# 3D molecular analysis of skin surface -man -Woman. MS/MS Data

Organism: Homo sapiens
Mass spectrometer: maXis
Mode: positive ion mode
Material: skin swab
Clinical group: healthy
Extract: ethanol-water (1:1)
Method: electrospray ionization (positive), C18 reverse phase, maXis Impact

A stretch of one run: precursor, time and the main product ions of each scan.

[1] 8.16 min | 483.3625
|mz|RA|
|---|---|
|483.3648|100|
|481.7962|19|
|481.3431|13|
|481.2264|9|
|452.7957|16|
|452.3052|10|
|451.9228|10|
|363.7495|13|
|239.2395|9|
|111.9041|10|

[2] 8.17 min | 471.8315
|mz|RA|
|---|---|
|471.8313|24|
|463.8276|54|
|463.3268|100|
|456.3891|36|
|410.2957|27|
|366.2744|29|
|362.1986|28|
|351.7076|25|
|231.1760|25|
|203.1929|24|

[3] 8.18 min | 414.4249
|mz|RA|
|---|---|
|414.4247|100|
|409.4417|16|
|400.3865|10|
|399.3438|14|
|397.4052|10|
|396.4496|11|
|396.4130|30|
|386.1895|18|
|201.1301|13|
|149.9635|19|

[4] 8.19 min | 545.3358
|mz|RA|
|---|---|
|545.3407|100|
|543.4106|37|
|542.3403|35|
|542.0901|24|
|524.5099|18|
|372.2563|25|
|361.1769|24|
|337.1039|22|
|250.1168|23|
|191.1078|30|

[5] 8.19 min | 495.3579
|mz|RA|
|---|---|
|495.3633|100|
|493.3582|14|
|455.2845|13|
|431.2218|14|
|381.3064|28|
|362.9265|17|
|270.3109|13|
|226.9492|22|
|173.0785|16|
|111.0783|12|

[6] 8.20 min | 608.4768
|mz|RA|
|---|---|
|608.4858|100|
|606.7298|14|
|606.4002|20|
|605.9009|12|
|567.2946|11|
|556.0166|13|
|297.2369|11|
|265.1530|11|
|173.0579|13|
|161.0995|16|

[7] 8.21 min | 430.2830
|mz|RA|
|---|---|
|430.2880|100|
|426.7047|11|
|421.2337|13|
|362.9297|21|
|226.9527|16|
|205.1985|10|
|187.9571|12|
|187.0578|12|
|139.8594|10|
|97.0683|14|

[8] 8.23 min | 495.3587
|mz|RA|
|---|---|
|495.3635|100|
|492.3416|6|
|453.3854|5|
|362.9125|6|
|338.2388|7|
|294.1843|6|
|263.0831|6|
|135.0065|6|
|117.0922|6|
|81.0175|7|

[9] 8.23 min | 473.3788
|mz|RA|
|---|---|
|471.2212|34|
|456.3712|37|
|455.3754|100|
|454.8020|28|
|415.2913|25|
|408.7788|26|
|382.9628|24|
|339.3415|31|
|313.2743|54|
|121.0250|24|

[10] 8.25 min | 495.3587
|mz|RA|
|---|---|
|495.3644|100|
|493.4657|9|
|481.3776|8|
|475.2618|8|
|381.3022|10|
|354.8970|8|
|327.3004|8|
|325.2548|9|
|303.3009|8|
|226.9589|8|

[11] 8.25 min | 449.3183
|mz|RA|
|---|---|
|449.3242|100|
|447.3447|8|
|446.7866|7|
|381.3038|8|
|308.2010|11|
|305.0330|10|
|303.2315|8|
|290.9168|10|
|226.9654|9|
|209.1122|9|

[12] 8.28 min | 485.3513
|mz|RA|
|---|---|
|483.3662|43|
|483.3235|100|
|445.8233|41|
|438.4410|42|
|417.4320|70|
|351.2914|57|
|335.8203|49|
|291.2086|41|
|261.1050|58|
|173.2049|60|

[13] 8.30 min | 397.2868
|mz|RA|
|---|---|
|397.2920|100|
|395.3626|32|
|395.3057|16|
|322.2852|20|
|261.2011|17|
|256.2199|14|
|228.9572|20|
|159.1126|15|
|147.1089|15|
|105.0685|19|

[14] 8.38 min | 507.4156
|mz|RA|
|---|---|
|505.3654|99|
|439.2732|37|
|438.2236|100|
|437.2371|48|
|377.1957|36|
|307.2219|35|
|260.1240|45|
|232.1298|47|
|225.2614|43|
|135.0824|34|

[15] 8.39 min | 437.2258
|mz|RA|
|---|---|
|437.2295|100|
|435.2845|6|
|435.2147|7|
|419.4369|7|
|419.3786|12|
|418.1254|7|
|401.9687|7|
|367.3148|6|
|320.8669|6|
|195.1217|10|

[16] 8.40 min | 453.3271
|mz|RA|
|---|---|
|453.3300|100|
|451.3155|34|
|375.3575|30|
|273.1419|29|
|256.2094|32|
|213.1713|46|
|201.1722|31|
|199.1757|41|
|190.1623|28|
|123.1180|44|

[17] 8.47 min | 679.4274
|mz|RA|
|---|---|
|679.4313|100|
|677.4379|24|
|676.4586|35|
|542.5214|24|
|509.3198|31|
|367.2899|42|
|353.2962|26|
|240.2352|26|
|227.1953|21|
|147.0265|27|

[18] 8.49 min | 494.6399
|mz|RA|
|---|---|
|492.9913|100|
|492.4295|70|
|490.7791|66|
|487.8996|69|
|487.3283|69|
|424.3006|64|
|308.1332|88|
|243.1779|82|
|226.9541|72|
|181.0766|73|

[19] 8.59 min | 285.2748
|mz|RA|
|---|---|
|285.2755|100|
|283.1518|86|
|265.2527|42|
|239.8987|53|
|209.8628|57|
|159.1422|49|
|115.0525|51|
|103.0742|52|
|97.0759|70|
|93.9173|58|

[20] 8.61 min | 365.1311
|mz|RA|
|---|---|
|365.1361|100|
|363.2258|7|
|323.2852|6|
|304.2842|6|
|294.9483|6|
|227.9456|6|
|226.9495|15|
|208.1594|6|
|158.9564|7|
|102.8743|7|

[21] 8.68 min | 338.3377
|mz|RA|
|---|---|
|321.3131|100|
|280.2707|87|
|251.2359|65|
|233.2291|79|
|223.2112|65|
|181.1625|100|
|170.1663|77|
|163.1420|65|
|125.1362|68|
|100.8917|73|

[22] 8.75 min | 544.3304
|mz|RA|
|---|---|
|541.4000|13|
|512.0016|14|
|511.3542|13|
|510.9034|12|
|510.8477|37|
|510.3463|100|
|498.9357|14|
|366.1273|11|
|334.1297|12|
|329.8866|16|

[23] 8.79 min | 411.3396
|mz|RA|
|---|---|
|411.3440|100|
|409.3162|8|
|355.6796|3|
|318.0396|3|
|301.1317|11|
|280.7872|4|
|264.8060|4|
|248.7591|4|
|183.9025|3|
|164.0762|4|

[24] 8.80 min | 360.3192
|mz|RA|
|---|---|
|360.3238|100|
|358.3723|13|
|356.0964|10|
|341.2904|11|
|278.7033|9|
|226.9532|21|
|166.9209|7|
|158.9621|10|
|129.8508|8|
|122.1396|13|

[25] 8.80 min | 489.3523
|mz|RA|
|---|---|
|489.3546|100|
|487.8383|53|
|288.0102|37|
|235.1203|37|
|233.1124|92|
|216.9149|43|
|216.0320|46|
|172.1164|36|
|166.0862|44|
|152.8068|38|

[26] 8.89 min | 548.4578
|mz|RA|
|---|---|
|548.4641|100|
|546.4701|56|
|546.3788|65|
|523.6091|84|
|490.1143|64|
|434.3241|59|
|414.3344|56|
|404.2719|67|
|281.7590|56|
|243.9425|54|

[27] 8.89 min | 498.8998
|mz|RA|
|---|---|
|498.8998|35|
|497.2563|24|
|434.9548|23|
|430.9137|50|
|363.9633|19|
|363.9329|31|
|362.9237|100|
|227.9555|25|
|226.9535|73|
|158.9670|41|

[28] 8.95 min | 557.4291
|mz|RA|
|---|---|
|555.3254|45|
|554.8634|47|
|554.3846|100|
|543.8566|42|
|524.0811|45|
|463.2475|49|
|362.9228|48|
|354.8949|49|
|253.7369|41|
|153.0895|52|

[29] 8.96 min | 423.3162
|mz|RA|
|---|---|
|423.3217|100|
|421.3959|28|
|385.1729|26|
|381.7898|26|
|378.1739|25|
|324.9370|26|
|288.9258|22|
|227.9576|32|
|226.9460|40|
|216.9235|31|

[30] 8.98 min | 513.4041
|mz|RA|
|---|---|
|511.3205|90|
|510.3460|100|
|493.4015|52|
|436.0629|51|
|337.7329|53|
|294.9350|49|
|267.2275|56|
|230.0210|60|
|223.1217|56|
|95.0880|56|

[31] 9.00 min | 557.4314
|mz|RA|
|---|---|
|557.4366|100|
|555.8430|10|
|553.8914|9|
|545.7291|11|
|545.3479|9|
|540.4785|8|
|491.3519|9|
|239.1227|13|
|226.9555|10|
|160.0902|11|

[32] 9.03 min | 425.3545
|mz|RA|
|---|---|
|425.3606|100|
|361.2042|4|
|327.2671|3|
|288.9131|3|
|286.3006|3|
|259.9512|3|
|169.9536|4|
|167.1449|3|
|133.0983|3|
|93.8810|4|

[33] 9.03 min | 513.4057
|mz|RA|
|---|---|
|513.4125|100|
|494.3844|11|
|482.2762|12|
|447.3198|13|
|403.6558|11|
|363.1814|15|
|308.8931|11|
|302.9951|13|
|302.2368|15|
|226.9535|12|

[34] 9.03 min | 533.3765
|mz|RA|
|---|---|
|533.3820|100|
|531.3755|13|
|514.0615|11|
|463.3346|10|
|451.8099|8|
|451.3615|9|
|417.8990|9|
|350.0347|7|
|298.3395|9|
|158.9677|10|

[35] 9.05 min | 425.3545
|mz|RA|
|---|---|
|425.3606|100|
|423.2825|4|
|374.8573|4|
|305.1710|4|
|266.2007|4|
|253.0373|3|
|246.7793|3|
|202.7708|4|
|179.9136|3|
|159.1124|3|

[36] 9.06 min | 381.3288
|mz|RA|
|---|---|
|381.3332|100|
|360.3382|6|
|358.3348|7|
|293.0345|8|
|230.8914|8|
|226.9458|6|
|173.0813|7|
|163.1521|6|
|104.9215|7|
|91.0637|8|

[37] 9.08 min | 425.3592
|mz|RA|
|---|---|
|425.3647|100|
|407.3673|8|
|402.2097|13|
|358.9307|7|
|336.2794|6|
|331.8740|14|
|302.8393|2|
|267.2867|12|
|258.1062|3|
|217.1982|9|

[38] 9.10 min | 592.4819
|mz|RA|
|---|---|
|592.4876|100|
|590.5355|23|
|590.4097|37|
|589.7398|31|
|589.3978|30|
|397.2406|25|
|388.8505|31|
|374.4388|28|
|335.0806|24|
|329.2297|35|

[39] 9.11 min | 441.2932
|mz|RA|
|---|---|
|441.2914|100|
|439.3378|20|
|439.2753|21|
|375.3058|24|
|306.8875|16|
|305.1755|13|
|226.9534|21|
|226.9324|13|
|158.9649|13|
|96.9686|13|

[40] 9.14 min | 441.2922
|mz|RA|
|---|---|
|424.0995|54|
|422.7193|63|
|377.3021|45|
|329.3382|69|
|325.0576|53|
|311.3047|45|
|306.8992|64|
|226.9835|58|
|222.0479|46|
|158.9650|100|

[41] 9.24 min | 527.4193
|mz|RA|
|---|---|
|524.5974|59|
|524.4150|100|
|507.4041|74|
|472.5348|86|
|428.9152|71|
|415.2866|100|
|388.8701|67|
|226.9567|78|
|226.9504|65|
|136.1186|98|

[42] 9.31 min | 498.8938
|mz|RA|
|---|---|
|465.2438|19|
|451.3708|18|
|395.2197|17|
|362.9233|28|
|294.9383|14|
|229.8226|14|
|226.9525|100|
|162.9391|16|
|158.9647|14|
|113.1228|16|

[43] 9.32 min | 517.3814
|mz|RA|
|---|---|
|517.3862|100|
|515.3463|37|
|383.8907|17|
|365.1153|18|
|311.9331|18|
|277.1910|12|
|243.9242|24|
|233.1126|52|
|226.9604|23|
|103.1172|14|

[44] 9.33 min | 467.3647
|mz|RA|
|---|---|
|467.3696|100|
|465.1757|12|
|430.9041|12|
|429.3698|24|
|411.3696|8|
|362.9297|11|
|227.9611|9|
|221.9284|11|
|123.1161|8|
|121.0664|10|

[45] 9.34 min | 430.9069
|mz|RA|
|---|---|
|429.3187|17|
|428.3093|11|
|362.9254|21|
|305.1257|11|
|294.9352|14|
|226.9509|100|
|158.9652|11|
|157.1028|11|
|155.8033|14|
|79.0411|12|

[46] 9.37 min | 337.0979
|mz|RA|
|---|---|
|335.2004|49|
|297.9723|76|
|270.9799|86|
|269.0797|43|
|244.2662|100|
|240.2299|61|
|200.9502|57|
|154.8858|80|
|133.9610|80|
|105.9538|73|

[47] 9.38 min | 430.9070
|mz|RA|
|---|---|
|429.3247|14|
|428.3634|13|
|371.1100|13|
|306.8006|16|
|294.9287|17|
|289.2787|16|
|228.9511|13|
|227.9566|15|
|226.9502|100|
|159.9698|12|

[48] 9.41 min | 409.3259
|mz|RA|
|---|---|
|409.3303|100|
|407.3374|40|
|407.2146|33|
|392.1230|21|
|320.8752|26|
|318.1465|31|
|315.0867|24|
|251.0784|42|
|228.2440|36|

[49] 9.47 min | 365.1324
|mz|RA|
|---|---|
|365.1378|100|
|349.3394|3|
|337.6574|3|
|252.8784|4|
|226.9523|12|
|177.1696|3|
|158.9651|11|
|111.8647|3|
|105.0319|5|
|90.0525|2|

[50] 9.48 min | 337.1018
|mz|RA|
|---|---|
|337.1062|100|
|335.2103|18|
|295.1105|12|
|269.8411|10|
|240.2330|12|
|220.8807|9|
|217.2602|13|
|144.9757|11|

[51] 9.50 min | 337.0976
|mz|RA|
|---|---|
|316.7640|63|
|309.8871|65|
|295.2061|66|
|249.2089|71|
|233.2327|100|
|210.0859|56|
|184.1703|68|
|123.1208|60|
|107.9090|63|
|98.9720|66|

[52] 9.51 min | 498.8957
|mz|RA|
|---|---|
|496.3116|13|
|459.3340|12|
|457.3406|12|
|362.9303|24|
|320.8828|12|
|284.0123|12|
|263.1253|15|
|228.9514|12|
|226.9528|100|
|158.9641|14|

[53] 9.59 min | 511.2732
|mz|RA|
|---|---|
|509.4522|39|
|491.8134|55|
|469.3184|38|
|441.2254|39|
|352.8152|39|
|329.2296|44|
|284.8181|45|
|172.0309|46|
|142.9402|100|
|110.0889|39|

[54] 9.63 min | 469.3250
|mz|RA|
|---|---|
|467.3704|100|
|466.3868|17|
|415.9250|25|
|403.0013|18|
|394.3405|31|
|393.3309|23|
|352.7629|18|
|216.9143|22|
|204.0489|23|
|147.0899|18|

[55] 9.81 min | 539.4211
|mz|RA|
|---|---|
|539.4290|100|
|536.5945|23|
|479.9747|14|
|469.3252|18|
|336.9543|18|
|313.1847|16|
|311.9214|19|
|226.9553|13|
|216.9133|14|
|200.9495|15|

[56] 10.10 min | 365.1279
|mz|RA|
|---|---|
|349.3054|41|
|319.7284|62|
|305.2409|40|
|299.2651|56|
|250.0955|45|
|226.9513|100|
|220.9365|52|
|173.2125|72|
|159.9699|47|
|158.9620|35|

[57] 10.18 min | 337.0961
|mz|RA|
|---|---|
|335.1234|63|
|332.2257|90|
|319.6855|100|
|319.1626|88|
|294.9150|80|
|222.9319|88|
|162.1319|80|
|143.8465|15|

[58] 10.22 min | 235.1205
|mz|RA|
|---|---|
|223.9598|70|
|216.9153|55|
|214.9119|59|
|206.9429|89|
|198.9364|41|
|197.0292|66|
|160.9217|100|
|145.9202|48|
|113.9362|66|
|80.9238|100|
